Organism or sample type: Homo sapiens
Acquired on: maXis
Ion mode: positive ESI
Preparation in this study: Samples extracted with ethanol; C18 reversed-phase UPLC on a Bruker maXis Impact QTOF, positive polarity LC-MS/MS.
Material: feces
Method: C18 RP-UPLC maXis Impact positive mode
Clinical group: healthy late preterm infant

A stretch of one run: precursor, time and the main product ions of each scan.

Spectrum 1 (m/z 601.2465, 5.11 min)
M/Z:
125.0915 184.0700 189.1080 227.1177 243.1055 255.1043 261.1008 271.1370 285.1147 286.1174 299.1304 300.1342 301.1096 301.1400 303.1263 304.1285 342.1732 365.1239 599.2902
I(rel):
1 1 1 2 4 1 1 2 11 2 100 21 2 4 7 1 2 3 2

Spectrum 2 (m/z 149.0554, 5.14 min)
M/Z:
77.0371 95.0466 105.0313 106.0355 149.0562
I(rel):
30 27 100 9 18

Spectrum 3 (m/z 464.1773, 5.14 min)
M/Z:
97.0983 105.0296 125.0919 139.1086 149.0190 149.0554 150.0223 150.0583 189.1060 193.0462 193.0807 203.1187 227.1212 233.0696 241.1365 245.1300 259.1445 411.2292 429.2365 461.2419 461.3068 462.2391
I(rel):
2 9 3 2 31 100 3 9 3 2 8 2 6 2 6 4 3 2 4 3 4 2

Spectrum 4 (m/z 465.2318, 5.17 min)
M/Z:
105.0306 109.0605 121.0967 125.0920 137.0900 145.0956 149.0189 149.0548 149.0930 150.0590 155.1019 161.0910 193.0786 227.1224 233.0703 381.0800 405.2107 462.2099 462.2885 463.2175 463.2549 465.2323
I(rel):
19 6 7 10 5 5 21 100 5 7 5 5 11 6 9 8 4 4 5 22 30 67

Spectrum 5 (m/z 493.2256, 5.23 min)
M/Z:
109.0985 125.0924 133.0963 135.1136 163.1064 167.0651 189.1055 211.0854 227.1217 245.1301 249.1027 250.1073 263.0759 267.1147 283.2324 305.1271 306.1279 323.1393 490.2680 491.2521 491.2787 493.2262
I(rel):
3 4 3 3 3 2 4 3 3 5 46 5 4 4 2 19 3 2 3 7 7 100

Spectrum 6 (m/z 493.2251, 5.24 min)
M/Z:
107.0818 125.0916 133.0956 145.0947 149.0914 153.0858 171.0994 181.1178 211.0886 227.1254 245.1283 249.1027 250.1038 263.0701 267.1152 303.1482 305.1283 306.1282 491.2088 491.2454 491.2806 493.2253
I(rel):
3 4 3 4 3 4 4 3 3 4 8 54 8 3 7 3 23 5 4 11 16 100

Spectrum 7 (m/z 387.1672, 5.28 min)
M/Z:
85.0245 93.0665 99.0422 105.0295 105.0660 107.0814 109.0973 121.0599 121.0947 125.0939 135.1113 139.1080 149.0543 153.0845 181.1140 201.1068 227.0502 227.1242 245.0650 261.0363 263.0745 385.2441
I(rel):
6 10 6 8 100 6 8 18 8 6 5 6 16 6 6 10 5 6 8 8 13 6

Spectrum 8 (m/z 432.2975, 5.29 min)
M/Z:
105.0664 107.0827 109.0969 123.1127 125.0918 133.0972 147.1111 149.1268 159.1124 161.1262 175.1435 177.1230 189.1070 201.1575 215.1715 227.1209 245.1317 321.2484 339.2587 413.2414 414.2881 415.2933
I(rel):
37 33 32 34 43 41 33 32 34 27 49 28 39 86 33 90 39 52 100 35 88 33

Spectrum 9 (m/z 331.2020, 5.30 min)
M/Z:
67.0531 81.0680 83.0820 93.0667 95.0821 97.0982 105.0304 107.0827 109.0981 119.0800 123.0765 125.0925 135.0755 135.1102 143.1039 149.0550 150.0583 151.1060 153.0846 165.0498 171.0967 189.1056
I(rel):
2 4 4 2 3 13 24 7 2 2 3 20 3 2 3 100 9 2 5 4 7 6

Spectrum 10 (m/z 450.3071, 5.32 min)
M/Z:
121.0972 133.0968 135.1124 147.1122 149.1275 158.0761 159.1123 161.1280 163.1073 175.1434 177.1218 189.1582 201.1579 211.1422 215.1729 252.1526 321.2474 322.2503 339.2577 340.2617 414.2871 415.2921
I(rel):
8 8 12 12 12 18 10 16 10 17 13 9 30 7 20 8 29 7 61 16 100 24

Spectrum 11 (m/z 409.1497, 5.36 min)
M/Z:
81.0687 95.0815 107.0815 109.0985 119.0820 121.0982 122.0653 123.1123 135.1124 137.0921 149.0922 175.1081 201.1481 205.1174 223.1239 269.1239 269.1630 289.0962 365.1558 383.1593 407.2272 409.1498
I(rel):
3 4 4 2 4 2 4 5 3 4 3 3 2 4 2 4 2 3 3 2 18 100

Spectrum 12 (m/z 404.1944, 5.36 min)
M/Z:
83.0455 85.0268 93.0662 95.0457 97.0977 99.0400 105.0664 106.0699 109.0973 111.0411 119.0437 121.0613 122.0634 129.0501 135.1140 137.0923 147.0582 149.0931 155.1009 161.0957 165.0855 229.1390
I(rel):
4 4 19 6 4 5 100 8 7 9 4 75 8 11 5 7 5 6 5 4 5 7

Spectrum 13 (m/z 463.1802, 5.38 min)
M/Z:
93.0667 105.0660 125.0900 135.1127 151.1060 153.1234 189.1071 199.1326 217.1387 227.1206 233.0701 243.0756 245.1351 255.1514 273.1653 347.1016 348.1004 443.2519 461.2068 461.2423 461.2711 463.1801
I(rel):
3 3 4 6 3 4 5 4 4 10 4 9 7 6 3 17 3 5 4 8 8 100

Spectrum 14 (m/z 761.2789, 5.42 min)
M/Z:
287.1324 297.1254 299.0600 299.1302 300.1335 301.1377 307.1787 335.2058 409.2453 419.2290 445.2174 447.2245 449.2340 475.1547 476.1625 477.1679 582.2767 583.2325 584.2376 758.2988 758.4042 759.3857
I(rel):
1 1 1 100 19 3 1 2 1 1 3 2 2 36 8 2 1 2 1 2 3 2

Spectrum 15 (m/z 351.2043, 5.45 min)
M/Z:
93.0662 95.0821 97.0971 105.0305 105.0673 107.0822 109.0589 111.0788 119.0845 123.0735 131.0823 135.0767 149.0530 165.0830 203.1374 245.0629 247.1087 249.0618 335.1781 349.1876 351.2044
I(rel):
8 8 5 10 5 8 8 5 5 7 6 6 10 5 6 8 4 4 7 29 100

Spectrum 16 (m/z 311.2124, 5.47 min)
M/Z:
81.0667 91.0531 93.0668 95.0452 95.0818 97.0982 105.0304 105.0659 107.0815 109.0975 119.0463 121.0982 131.0825 133.0981 135.0757 137.0913 149.0556 149.0929 151.1064 157.0986 275.1941 293.2029
I(rel):
14 7 14 8 13 9 42 7 11 8 16 9 8 8 9 10 100 11 8 8 14 6

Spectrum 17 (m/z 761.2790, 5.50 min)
M/Z:
227.1222 241.1300 287.1297 299.1303 300.1327 301.1375 413.2868 445.2210 457.1478 475.1571 476.1589 477.1620 584.2410 759.3992
I(rel):
1 2 1 100 18 2 2 1 1 59 14 2 1 1

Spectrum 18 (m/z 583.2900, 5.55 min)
M/Z:
89.0563 109.0627 125.0916 153.0893 189.1067 197.0748 211.0899 227.1194 245.1293 267.1476 337.0957 339.1723 343.1265 353.1997 395.1918 396.1885 409.2084 423.1883 437.1969 580.3335 581.3042 583.2916
I(rel):
3 2 5 3 3 2 5 3 2 8 4 3 2 3 12 2 9 5 3 5 17 100

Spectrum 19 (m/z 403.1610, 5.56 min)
M/Z:
81.0679 93.0670 99.0787 105.0298 105.0661 109.0993 121.0615 131.0820 133.0968 139.0720 147.1121 149.0560 151.1046 163.0758 183.1360 201.1438 218.1508 227.0532 229.1347 401.1851 401.2395 403.1601
I(rel):
2 2 2 3 3 2 3 2 3 3 2 3 2 1 1 1 2 1 2 2 12 100

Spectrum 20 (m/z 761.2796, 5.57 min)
M/Z:
241.1272 299.1303 300.1344 301.1383 403.1601 419.1263 457.1499 475.1563 476.1584 477.1611
I(rel):
1 100 20 3 2 1 1 63 15 3

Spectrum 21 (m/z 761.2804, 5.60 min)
M/Z:
287.1319 299.1302 300.1332 301.1384 379.1040 403.1585 475.1568 476.1596 477.1638
I(rel):
2 100 21 3 1 2 47 12 2

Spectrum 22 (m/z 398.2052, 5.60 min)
M/Z:
93.0679 105.0292 107.0822 119.0815 121.0636 123.0767 123.1164 133.0981 137.0933 149.0555 150.0594 159.1119 163.1071 177.0825 197.1113 215.1221 229.1492 245.0561 259.1458 263.0685 335.1747 353.1975
I(rel):
5 34 5 6 7 5 6 7 6 100 8 6 6 6 6 67 5 5 13 6 7 8

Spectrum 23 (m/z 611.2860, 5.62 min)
M/Z:
125.0913 171.1013 189.1075 197.0731 211.0878 213.1064 227.1202 267.1496 277.2069 299.1277 365.1245 383.1669 385.1707 401.2085 402.2021 423.1873 424.1905 437.2003 438.2027 608.3192 609.3047 611.2857
I(rel):
2 1 2 3 6 1 4 1 1 2 1 1 1 1 1 16 4 8 2 1 6 100

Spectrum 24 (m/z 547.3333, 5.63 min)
M/Z:
97.0975 107.0817 111.0761 125.0928 143.1044 153.0882 155.1025 171.0981 189.1075 217.1390 227.1209 233.0731 245.1312 335.2104 337.0963 338.1020 359.2319 369.2162 387.2255 388.2324 529.3228 545.3339
I(rel):
20 10 9 57 8 14 10 27 37 23 34 21 20 17 100 15 21 22 42 20 13 55

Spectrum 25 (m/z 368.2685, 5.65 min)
M/Z:
79.0514 81.0679 85.0259 86.0290 91.0506 93.0676 95.0836 107.0802 109.0971 119.0824 121.0619 121.0976 133.0970 135.0759 144.0976 147.1123 157.0460 163.1453 189.1583 207.1685 309.1988 368.2692
I(rel):
4 8 100 6 3 3 8 6 7 7 3 3 6 3 20 6 3 7 12 3 4 65

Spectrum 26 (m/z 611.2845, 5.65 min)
M/Z:
133.0816 197.0727 211.0856 213.1078 227.1219 228.1222 245.1320 299.1293 337.0978 365.1282 401.2097 409.2104 415.2209 423.1854 424.1911 437.2017 438.2042 439.2133 608.3005 608.3412 609.3055 611.2858
I(rel):
1 3 5 2 5 2 2 3 2 3 2 1 2 19 4 10 2 2 2 1 11 100

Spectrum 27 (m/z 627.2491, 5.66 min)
M/Z:
89.0557 133.0818 177.1083 213.1045 227.1218 245.0596 263.0742 401.1343 439.1489 440.1520 453.1622 457.1649 471.1713 472.1840 595.4221 624.0161 624.2910 624.4037 625.0195 625.2195 625.2982 627.2495
I(rel):
11 28 11 17 42 9 19 12 42 10 14 29 9 10 10 57 32 10 10 12 39 100

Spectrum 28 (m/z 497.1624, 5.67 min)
M/Z:
89.0582 97.0603 107.0819 119.0823 133.0821 135.1138 149.0540 163.1060 165.0860 194.1126 233.0706 234.0749 261.1031 305.0912 375.1328 381.0838 382.0861 383.0901 494.3000 495.2308 495.2684 497.1629
I(rel):
1 1 1 1 1 1 1 1 1 1 33 4 1 1 1 31 7 1 1 1 2 100

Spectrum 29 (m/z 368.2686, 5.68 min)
M/Z:
69.0687 81.0679 85.0258 95.0826 99.0771 105.0317 109.0993 121.0966 123.1132 135.1134 137.0904 144.0968 147.1123 149.0563 157.0461 173.1285 177.1246 189.1584 227.0746 361.2107 366.1320 368.2667
I(rel):
8 10 100 14 9 10 12 10 11 7 8 25 11 6 6 7 7 11 12 8 12 65

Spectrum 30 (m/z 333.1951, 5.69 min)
M/Z:
81.0687 95.0460 95.0818 97.0967 99.0761 105.0304 106.0320 123.0763 125.0919 130.9979 135.1131 147.1145 149.0551 150.0589 171.0946 173.1130 209.0743 215.0169 230.1045 265.1190 331.1750 333.1961
I(rel):
1 2 2 1 3 32 3 1 5 1 2 1 100 11 2 3 2 1 2 2 1 5

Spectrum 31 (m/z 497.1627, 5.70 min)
M/Z:
89.0575 95.0833 107.0832 125.0940 129.0479 133.0816 151.1084 153.0854 161.0331 163.1078 233.0715 234.0737 261.1030 277.0600 278.0607 375.1315 381.0819 382.0853 494.3013 495.2063 495.2760 497.1624
I(rel):
1 1 1 1 5 2 1 2 1 1 23 3 2 15 2 1 21 5 1 1 2 100

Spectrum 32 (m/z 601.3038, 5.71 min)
M/Z:
97.0982 123.0758 125.0936 141.0851 153.0871 171.0982 187.0899 189.1075 227.1207 228.1246 245.1300 365.1233 395.1950 397.2119 409.2083 410.2122 413.2034 414.2071 565.2817 583.2933 598.3090 599.3185
I(rel):
11 17 15 9 12 17 9 39 74 11 13 18 9 24 13 18 54 11 8 22 100 34

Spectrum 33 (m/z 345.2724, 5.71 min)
M/Z:
85.0257 91.0535 95.0823 105.0300 106.0323 109.0969 125.0923 133.0241 133.0981 144.0972 147.1133 149.0559 149.0913 153.0855 163.0709 164.0717 165.1231 175.1080 183.1685 229.1354 285.2009 345.2691
I(rel):
87 6 9 100 7 8 5 5 7 13 10 9 4 6 86 8 5 6 5 7 13 13

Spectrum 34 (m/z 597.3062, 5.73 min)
M/Z:
125.0927 171.0973 183.0943 189.1057 211.0879 227.1234 245.1353 285.1249 337.0916 351.1636 387.2234 388.2329 395.1943 409.2073 410.2100 415.2212 437.2011 438.2021 439.2162 594.3071 595.3252 597.3072
I(rel):
3 2 2 5 5 5 1 1 1 2 3 1 1 19 6 1 8 2 2 2 20 100

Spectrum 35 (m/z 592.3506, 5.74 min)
M/Z:
97.0990 125.0919 143.1061 171.0960 189.1071 227.1204 245.1302 335.2104 337.0938 369.2140 387.2271 388.2260 397.2087 409.2032 415.2203 437.2016 539.3049 557.3151 589.3109 589.3730 590.3210 590.3640
I(rel):
21 54 13 34 72 100 47 12 26 46 70 19 17 24 36 13 13 22 26 43 16 14

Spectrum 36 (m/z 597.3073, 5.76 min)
M/Z:
97.1000 125.0918 133.0808 149.0555 149.0922 171.0969 183.0969 189.1046 211.0862 227.1233 245.1324 351.1727 351.2012 353.2198 387.2264 389.1600 409.2073 410.2132 437.1988 594.3068 595.3240 597.3073
I(rel):
3 4 3 3 3 3 3 7 6 8 6 3 4 3 3 9 21 5 7 4 74 100

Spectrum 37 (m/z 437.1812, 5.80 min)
M/Z:
105.0316 109.0973 119.0799 120.0845 131.0798 133.0968 135.1105 145.0950 151.1076 211.0889 263.0677 275.1245 371.1977 417.3231 434.2444 435.2584 437.1801
I(rel):
4 5 5 3 6 6 5 5 4 4 3 3 4 4 3 48 100

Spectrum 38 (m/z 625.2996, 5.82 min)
M/Z:
125.0916 189.1062 211.0872 227.1194 228.1241 393.9587 413.9636 415.2193 415.9590 437.2012 438.2036 439.2041 455.9704 475.9799 477.9749 539.9888 540.9919 557.9996 622.0092 623.0113 623.3160 625.2995
I(rel):
1 2 7 4 1 2 1 2 2 25 5 1 2 3 5 12 3 4 100 24 1 89

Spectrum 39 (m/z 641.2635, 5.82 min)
M/Z:
125.0935 189.1052 227.1212 228.1241 245.0630 263.0728 277.1256 301.0865 319.0974 337.0947 397.1352 415.1499 416.1544 436.2088 453.1645 454.1679 455.1670 471.1747 472.1760 638.3307 639.3153 641.2650
I(rel):
3 7 42 8 8 24 4 8 3 5 3 10 3 3 75 18 4 36 7 3 9 100

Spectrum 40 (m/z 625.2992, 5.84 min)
M/Z:
125.0915 189.1068 211.0872 227.1202 289.9337 331.9461 393.9585 413.9623 415.9625 437.2007 438.2052 455.9746 475.9796 477.9736 539.9888 540.9892 557.9970 622.0091 623.0123 623.3119 625.3004
I(rel):
1 1 4 3 1 1 2 2 2 12 3 2 3 5 11 2 4 100 27 1 51

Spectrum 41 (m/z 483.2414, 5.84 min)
M/Z:
97.0623 109.0967 121.1001 123.0790 125.0913 127.1043 135.0733 145.0986 149.0551 165.0862 189.1072 191.0995 225.1034 247.0780 249.1427 263.0742 293.2011 463.3029 480.2842 480.3169 481.2650 483.2426
I(rel):
3 4 3 3 5 3 3 2 4 5 3 3 4 4 3 3 3 3 3 3 13 100

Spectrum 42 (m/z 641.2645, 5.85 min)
M/Z:
125.0927 149.0539 155.1031 171.0981 189.1095 227.1198 228.1268 245.0612 263.0723 277.2091 295.2202 331.1770 333.1916 335.2094 337.0939 415.1533 453.1648 454.1672 471.1758 472.1807 639.3205 641.2667
I(rel):
13 13 9 9 14 69 15 10 25 10 14 9 9 45 15 14 83 22 39 13 18 100

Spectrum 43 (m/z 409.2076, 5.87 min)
M/Z:
83.0830 107.0826 113.0571 119.0477 123.0742 135.1151 145.0954 149.0548 157.0960 159.1136 165.1214 209.0751 209.1100 229.1344 237.1447 245.0621 247.0745 249.1385 263.0735 351.1735 407.2276 409.2064
I(rel):
4 5 6 4 6 5 6 8 4 6 5 5 4 7 4 8 4 5 5 5 36 100

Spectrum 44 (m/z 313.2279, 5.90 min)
M/Z:
79.0509 81.0670 93.0667 95.0824 105.0298 105.0665 107.0817 109.0976 119.0817 121.0976 123.1127 127.1082 133.0971 137.0913 147.1125 149.0555 150.0574 151.1075 165.1228 179.1385 277.2095 295.2189
I(rel):
3 8 4 7 35 4 5 6 6 4 4 5 7 3 7 100 5 4 5 10 8 13

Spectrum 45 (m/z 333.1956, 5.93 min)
M/Z:
81.0648 95.0826 97.0990 105.0297 105.0668 106.0341 109.0995 119.0829 133.0951 149.0549 150.0571 197.0082 211.0580 215.0143 229.0651 247.0766 255.0841 285.0637 285.0929 303.1185 331.1816 333.1934
I(rel):
3 4 2 23 2 3 4 2 2 100 9 2 2 5 2 3 2 3 2 2 5 12

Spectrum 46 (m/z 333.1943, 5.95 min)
M/Z:
81.0688 93.0677 95.0457 95.0826 105.0303 106.0314 149.0232 149.0556 150.0599 151.0670 155.1078 215.0165 229.0662 247.0810 331.1753 333.1941
I(rel):
2 2 2 3 31 2 2 100 11 2 2 2 1 3 7 9

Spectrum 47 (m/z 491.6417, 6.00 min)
M/Z:
105.0303 106.0336 149.0555 150.0586 160.9866 178.9968 197.0066 215.0164 267.0466 273.0698 285.0567 334.0872 335.0901 336.0845 345.0544 371.0698 372.0736 389.0797 390.0823 475.0927 476.0963 477.0976
I(rel):
37 3 60 6 2 4 6 10 6 3 9 100 13 2 3 12 2 10 2 27 8 2

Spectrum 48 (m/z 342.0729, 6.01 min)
M/Z:
77.0366 95.0453 105.0306 106.0338 109.0990 149.0554 150.0580 150.9803 163.0714 163.1063 168.9908 176.9944 194.9702 195.0044 212.9782 220.9845 230.9882 238.9945 257.0033 265.0062 283.0188 284.0194
I(rel):
4 5 100 7 3 64 5 18 11 3 6 4 5 8 16 3 8 21 4 4 19 3

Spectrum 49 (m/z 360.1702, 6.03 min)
M/Z:
81.0681 97.0979 105.0303 106.0345 107.0832 109.0949 119.0822 121.0229 125.0921 127.1096 133.0973 149.0554 150.0588 151.0620 155.1051 201.1429 202.1424 217.1378 343.2379
I(rel):
1 3 29 3 2 1 1 1 2 4 1 100 8 2 1 10 1 3 2

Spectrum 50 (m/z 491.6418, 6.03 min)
M/Z:
105.0302 106.0338 149.0553 150.0583 160.9871 178.9965 197.0061 215.0162 267.0459 273.0690 285.0562 334.0869 335.0894 336.0832 345.0544 371.0694 372.0716 389.0788 390.0818 475.0923 476.0948 477.0970
I(rel):
38 3 60 6 2 4 6 11 6 2 9 100 12 2 3 12 3 9 2 27 8 1

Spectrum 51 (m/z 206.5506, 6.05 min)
M/Z:
77.0352 95.0466 105.0318 106.0431 116.9986 150.9796 160.9857 168.9892 178.9954 197.0064 198.0072 199.0377 202.0093
I(rel):
13 26 100 7 9 9 17 5 46 96 11 5 4

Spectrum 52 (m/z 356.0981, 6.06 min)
M/Z:
95.0471 105.0302 106.0338 119.0456 149.0549 150.0576 160.9855 163.0235 178.9970 197.0064 209.1483 215.0159 267.0464 285.0565 291.2247 293.0615 311.0715 319.2142
I(rel):
2 46 2 12 100 4 1 1 4 7 2 11 3 4 1 1 4 1

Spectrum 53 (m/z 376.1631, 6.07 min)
M/Z:
105.0304 106.0341 149.0550 150.0585
I(rel):
20 2 100 12

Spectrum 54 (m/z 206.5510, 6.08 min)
M/Z:
77.0359 95.0457 105.0307 106.0342 150.9824 160.9843 178.9952 197.0061
I(rel):
13 22 100 7 11 25 50 83

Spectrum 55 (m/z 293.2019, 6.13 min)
M/Z:
69.0670 81.0673 93.0666 95.0491 95.0836 105.0666 107.0471 107.0817 109.0617 119.0827 121.0604 146.0559 147.0726 149.0889 151.1102 165.0841 165.1218 167.1366 197.0086 207.0992 215.0172 293.2026
I(rel):
3 5 6 4 8 5 3 8 12 3 7 4 5 7 6 8 3 4 7 3 8 100

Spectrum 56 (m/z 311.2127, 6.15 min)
M/Z:
81.0670 93.0668 95.0452 95.0819 97.0602 97.0972 99.0773 105.0058 105.0302 119.0820 121.0963 131.0801 133.0963 135.0768 149.0553 151.1077 197.0035 215.0167 245.0624 275.1928 293.2038 294.2069
I(rel):
3 3 2 2 2 1 1 1 45 1 2 2 3 2 100 1 2 3 1 2 11 2

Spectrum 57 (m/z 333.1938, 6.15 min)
M/Z:
95.0447 105.0301 106.0330 149.0554 150.0587 178.9979 197.0070 215.0162 261.0957 333.1946
I(rel):
2 33 3 100 10 1 3 4 1 3

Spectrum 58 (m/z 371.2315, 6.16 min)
M/Z:
79.0524 81.0680 83.0821 91.0523 97.0978 105.0300 107.0818 109.0975 125.0924 127.1080 135.0761 149.0549 171.0969 189.1061 197.0055 227.0522 227.1210 245.0619 263.0742 319.0939 369.2499 371.2310
I(rel):
8 13 26 8 80 17 28 20 100 27 12 29 30 26 8 15 12 33 25 12 9 38

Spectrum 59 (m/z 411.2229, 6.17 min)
M/Z:
95.0848 105.0306 119.0831 121.0968 123.0768 133.0567 147.1111 149.0559 201.1404 205.1163 215.0167 223.1240 229.1456 263.0697 409.2457 411.2227
I(rel):
4 7 3 3 2 5 3 6 3 4 3 3 3 4 3 100

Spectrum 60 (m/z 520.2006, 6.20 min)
M/Z:
99.0400 105.0299 106.0342 124.9976 149.0551 150.0579 184.0684 185.0694 193.0807 333.0837 337.1167 338.1219 403.1281 517.2982 518.3051
I(rel):
3 11 1 1 100 11 47 4 7 2 4 1 1 4 1

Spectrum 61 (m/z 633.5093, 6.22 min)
M/Z:
95.0823 97.0981 109.0966 111.1131 123.1116 141.1230 149.0552 155.1380 161.1280 179.1385 187.1276 245.2199 253.2438 263.2292 264.2314 279.2243 281.2390 282.2420 297.2336 299.2493 300.2527 337.0922
I(rel):
8 11 8 8 8 19 25 19 8 8 8 20 16 33 8 27 74 15 12 100 17 14

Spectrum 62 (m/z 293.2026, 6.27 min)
M/Z:
81.0316 81.0672 91.0513 93.0675 95.0461 95.0818 105.0666 107.0456 109.0613 117.0668 121.0604 131.0825 133.0975 135.0772 149.0914 151.1073 152.1118 163.1078 165.1223 223.1287 237.1432 293.2021
I(rel):
4 4 4 4 20 5 4 5 3 2 6 3 2 4 4 61 5 5 7 3 2 100

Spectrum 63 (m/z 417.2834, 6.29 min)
M/Z:
83.0808 97.0605 97.0987 106.0468 111.1133 116.0299 121.0966 135.1124 145.0557 146.0593 163.0670 167.1375 219.2039 237.2143 238.2196 266.2396 267.2450 284.2557 312.2440 381.2619 399.2745 415.2867
I(rel):
7 5 5 45 5 12 5 7 100 4 21 4 8 51 6 33 4 5 9 8 5 13
